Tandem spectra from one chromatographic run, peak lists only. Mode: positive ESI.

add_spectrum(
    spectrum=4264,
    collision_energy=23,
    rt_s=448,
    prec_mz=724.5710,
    peakList={583.553: 999, 361.274: 641, 364.261: 208, 582.550: 98, 184.073: 63, 203.180: 38, 269.226: 30}
)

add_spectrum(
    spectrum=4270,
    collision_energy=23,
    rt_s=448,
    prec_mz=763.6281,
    peakList={184.073: 999, 763.620: 604, 185.077: 138, 186.078: 86}
)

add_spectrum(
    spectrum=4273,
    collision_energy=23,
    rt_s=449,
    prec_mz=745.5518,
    peakList={184.073: 999, 745.547: 276, 164.008: 167, 702.508: 150, 604.532: 132, 582.550: 45, 185.077: 44, 120.966: 22}
)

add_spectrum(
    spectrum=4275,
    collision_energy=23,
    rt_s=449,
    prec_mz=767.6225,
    peakList={184.073: 999, 627.534: 308, 185.077: 270, 186.078: 199, 709.477: 106, 585.485: 84, 628.536: 29, 146.982: 27, 187.081: 26, 583.553: 22, 86.096: 21}
)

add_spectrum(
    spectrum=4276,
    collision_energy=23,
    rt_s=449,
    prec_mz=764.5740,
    peakList={184.073: 999, 102.128: 69}
)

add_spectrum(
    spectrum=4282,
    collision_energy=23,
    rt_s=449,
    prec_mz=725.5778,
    peakList={184.073: 999, 584.557: 710, 362.277: 271, 725.584: 230, 361.274: 217, 583.554: 130, 364.262: 90, 582.550: 76, 365.265: 73, 601.506: 27}
)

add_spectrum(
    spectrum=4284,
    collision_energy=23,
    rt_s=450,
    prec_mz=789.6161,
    peakList={184.073: 999, 789.615: 243}
)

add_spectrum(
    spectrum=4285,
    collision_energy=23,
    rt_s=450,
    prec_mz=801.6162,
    peakList={184.073: 999, 801.616: 225}
)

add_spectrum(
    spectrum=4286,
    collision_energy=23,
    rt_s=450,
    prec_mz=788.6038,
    peakList={184.073: 999, 788.603: 608, 729.528: 335, 605.536: 175, 146.982: 75, 728.525: 42, 86.096: 42, 604.531: 38, 583.553: 35}
)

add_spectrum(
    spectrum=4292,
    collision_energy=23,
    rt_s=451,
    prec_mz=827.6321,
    peakList={184.073: 999, 827.634: 225, 768.497: 37, 185.077: 21}
)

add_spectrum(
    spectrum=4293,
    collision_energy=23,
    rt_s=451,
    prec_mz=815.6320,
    peakList={184.073: 999, 815.633: 220, 630.552: 37}
)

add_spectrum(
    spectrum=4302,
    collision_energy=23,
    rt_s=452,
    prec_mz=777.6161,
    peakList={184.073: 999, 777.616: 219}
)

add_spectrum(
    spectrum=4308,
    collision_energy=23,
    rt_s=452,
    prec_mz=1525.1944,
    peakList={184.073: 999, 765.616: 328, 760.584: 309, 761.588: 291, 766.619: 243, 782.567: 199, 723.493: 60, 787.600: 59, 185.077: 49, 783.570: 42, 788.602: 26, 1525.198: 21}
)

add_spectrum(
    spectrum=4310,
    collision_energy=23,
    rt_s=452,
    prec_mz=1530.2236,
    peakList={184.073: 999, 765.616: 991, 1530.229: 453, 787.598: 173, 766.621: 95, 782.566: 84, 788.600: 55, 783.572: 51, 779.631: 46, 728.526: 45, 764.612: 32, 760.586: 31, 784.577: 25, 786.594: 25, 185.077: 22, 811.601: 22, 789.609: 21}
)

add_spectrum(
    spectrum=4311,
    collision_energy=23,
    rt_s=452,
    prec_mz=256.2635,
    peakList={256.263: 999, 256.184: 6}
)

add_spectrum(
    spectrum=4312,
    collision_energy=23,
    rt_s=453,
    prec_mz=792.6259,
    peakList={184.073: 999, 792.634: 177, 185.077: 150, 651.533: 82, 186.078: 75, 607.557: 51}
)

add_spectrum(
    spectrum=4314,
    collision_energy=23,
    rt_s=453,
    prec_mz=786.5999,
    peakList={184.073: 999, 786.599: 262, 728.524: 35, 604.532: 22}
)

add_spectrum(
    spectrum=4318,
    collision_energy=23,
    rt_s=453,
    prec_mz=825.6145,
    peakList={184.073: 999, 825.617: 374, 766.542: 102, 642.543: 77, 738.503: 32}
)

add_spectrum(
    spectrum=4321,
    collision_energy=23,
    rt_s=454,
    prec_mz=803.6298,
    peakList={184.073: 999, 185.077: 149, 745.501: 111, 619.565: 72, 186.078: 28, 162.955: 26, 86.096: 21}
)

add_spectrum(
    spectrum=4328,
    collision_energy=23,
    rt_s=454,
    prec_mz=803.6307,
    peakList={184.073: 999, 803.638: 211, 744.498: 75, 185.077: 41, 162.956: 21}
)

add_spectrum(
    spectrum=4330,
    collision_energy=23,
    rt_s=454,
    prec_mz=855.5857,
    peakList={787.598: 999, 728.524: 259, 604.531: 63, 788.601: 39}
)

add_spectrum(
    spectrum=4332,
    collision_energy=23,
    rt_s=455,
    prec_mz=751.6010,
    peakList={184.073: 999, 751.600: 214, 362.277: 29, 361.273: 27, 610.573: 25}
)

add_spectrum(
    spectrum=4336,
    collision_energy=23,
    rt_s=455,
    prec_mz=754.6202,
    peakList={184.073: 999, 754.621: 375, 185.077: 133, 613.517: 22}
)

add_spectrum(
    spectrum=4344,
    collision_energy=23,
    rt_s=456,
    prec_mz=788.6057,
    peakList={184.073: 999, 185.077: 33, 606.554: 24}
)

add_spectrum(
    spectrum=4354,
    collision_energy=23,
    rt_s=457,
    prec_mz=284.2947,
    peakList={284.295: 999}
)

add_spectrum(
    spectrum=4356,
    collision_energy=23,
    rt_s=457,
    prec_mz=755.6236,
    peakList={184.073: 999, 755.623: 371, 185.077: 215, 186.078: 93, 615.534: 83, 696.526: 30}
)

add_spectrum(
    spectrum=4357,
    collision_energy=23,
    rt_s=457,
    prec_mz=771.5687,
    peakList={184.073: 999, 771.569: 322, 630.546: 128, 712.497: 127, 588.504: 64, 164.008: 60, 728.525: 58, 146.982: 41, 185.077: 24, 629.540: 21}
)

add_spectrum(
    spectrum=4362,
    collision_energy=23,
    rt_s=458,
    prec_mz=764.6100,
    peakList={184.073: 999, 764.609: 94}
)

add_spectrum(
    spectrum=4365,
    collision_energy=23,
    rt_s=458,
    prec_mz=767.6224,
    peakList={629.541: 999, 184.073: 786, 711.493: 667, 587.500: 354, 146.982: 175, 628.538: 174, 565.519: 97, 342.309: 89, 627.534: 69, 341.305: 56, 86.096: 56, 185.077: 50, 186.078: 46, 343.312: 43, 712.496: 36, 630.546: 25}
)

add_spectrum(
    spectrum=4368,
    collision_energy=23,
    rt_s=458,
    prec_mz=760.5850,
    peakList={184.073: 999, 760.585: 231}
)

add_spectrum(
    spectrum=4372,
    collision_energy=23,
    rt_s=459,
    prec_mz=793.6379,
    peakList={184.073: 999, 654.552: 192, 185.077: 114, 736.497: 98, 612.503: 57, 610.581: 52, 752.524: 25, 146.982: 24, 86.096: 21}
)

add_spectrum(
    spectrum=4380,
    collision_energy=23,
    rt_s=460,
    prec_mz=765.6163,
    peakList={184.073: 999, 765.616: 246}
)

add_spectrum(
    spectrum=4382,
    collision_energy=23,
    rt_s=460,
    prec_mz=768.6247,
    peakList={627.534: 999, 184.073: 475, 341.305: 169, 185.077: 112, 768.624: 101, 186.078: 81, 628.537: 57, 709.478: 29}
)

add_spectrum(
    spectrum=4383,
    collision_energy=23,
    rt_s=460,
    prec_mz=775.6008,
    peakList={184.073: 999, 775.599: 851, 716.524: 421, 592.532: 199, 185.077: 121, 146.982: 109, 570.550: 50, 86.096: 48, 591.533: 20}
)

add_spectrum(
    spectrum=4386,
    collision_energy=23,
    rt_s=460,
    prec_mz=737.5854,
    peakList={596.565: 999, 184.073: 99, 361.273: 46, 597.570: 29}
)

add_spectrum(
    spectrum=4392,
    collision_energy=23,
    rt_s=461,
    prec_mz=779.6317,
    peakList={184.073: 999, 779.630: 261}
)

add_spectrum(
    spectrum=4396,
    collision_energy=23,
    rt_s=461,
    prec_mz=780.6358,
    peakList={184.073: 999, 780.635: 275, 185.077: 113}
)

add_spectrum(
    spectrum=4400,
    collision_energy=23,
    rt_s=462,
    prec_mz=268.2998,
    peakList={268.300: 999}
)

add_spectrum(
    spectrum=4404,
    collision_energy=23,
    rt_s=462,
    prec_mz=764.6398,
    peakList={764.640: 999, 184.073: 883, 500.394: 40}
)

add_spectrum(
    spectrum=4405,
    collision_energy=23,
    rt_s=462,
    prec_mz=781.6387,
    peakList={184.073: 999, 781.637: 302, 185.077: 203, 186.078: 91, 641.549: 74, 596.565: 62, 723.492: 56, 599.500: 32}
)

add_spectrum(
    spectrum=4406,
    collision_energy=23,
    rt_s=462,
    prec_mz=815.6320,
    peakList={184.073: 999, 815.629: 253, 756.551: 38, 630.553: 28, 632.556: 23}
)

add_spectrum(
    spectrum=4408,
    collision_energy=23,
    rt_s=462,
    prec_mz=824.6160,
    peakList={184.073: 999, 824.620: 219, 765.473: 44, 766.546: 30, 642.549: 24}
)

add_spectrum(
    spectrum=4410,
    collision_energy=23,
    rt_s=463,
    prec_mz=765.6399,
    peakList={184.073: 999}
)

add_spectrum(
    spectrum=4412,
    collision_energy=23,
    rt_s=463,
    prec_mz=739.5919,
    peakList={598.572: 999, 184.073: 647, 362.277: 320, 361.274: 297, 597.569: 205, 739.601: 144, 378.276: 114, 596.564: 113, 379.280: 86, 203.081: 33, 203.179: 23}
)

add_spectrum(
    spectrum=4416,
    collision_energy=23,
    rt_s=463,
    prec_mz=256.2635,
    peakList={256.263: 999}
)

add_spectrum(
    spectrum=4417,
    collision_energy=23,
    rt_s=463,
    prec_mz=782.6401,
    peakList={184.073: 999, 641.549: 507, 723.492: 284, 185.077: 196, 782.641: 167, 599.500: 166, 186.078: 132, 146.982: 75, 642.552: 60, 86.096: 44, 577.519: 40, 597.570: 40}
)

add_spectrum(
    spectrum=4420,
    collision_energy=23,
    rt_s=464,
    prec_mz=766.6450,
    peakList={184.073: 999, 185.077: 138}
)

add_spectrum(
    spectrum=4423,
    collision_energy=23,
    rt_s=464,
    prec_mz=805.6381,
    peakList={184.073: 999, 805.638: 292, 185.077: 212, 186.078: 95, 762.515: 20, 620.567: 20}
)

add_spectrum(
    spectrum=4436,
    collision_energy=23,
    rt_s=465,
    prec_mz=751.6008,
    peakList={184.073: 999, 751.600: 222, 185.077: 39, 186.078: 20}
)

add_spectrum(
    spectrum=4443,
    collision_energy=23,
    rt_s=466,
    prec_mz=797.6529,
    peakList={184.073: 999, 738.512: 489, 614.520: 265, 146.982: 108, 86.096: 52, 592.537: 47, 737.508: 41, 613.516: 38, 739.521: 23}
)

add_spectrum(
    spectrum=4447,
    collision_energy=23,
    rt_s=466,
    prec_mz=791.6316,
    peakList={184.073: 999, 791.632: 230, 606.554: 25}
)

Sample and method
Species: Homo sapiens
Instrument: Thermo Orbitrap Exploris 240
Strain: HFF-hTERT fibroblasts
Material: cultured fibroblast cells
Treatment: mock infection
Time: 72 hours post infection
Sample: infection status: Uninfected; sample source: Primary human fibroblast cells (HFF)
Title: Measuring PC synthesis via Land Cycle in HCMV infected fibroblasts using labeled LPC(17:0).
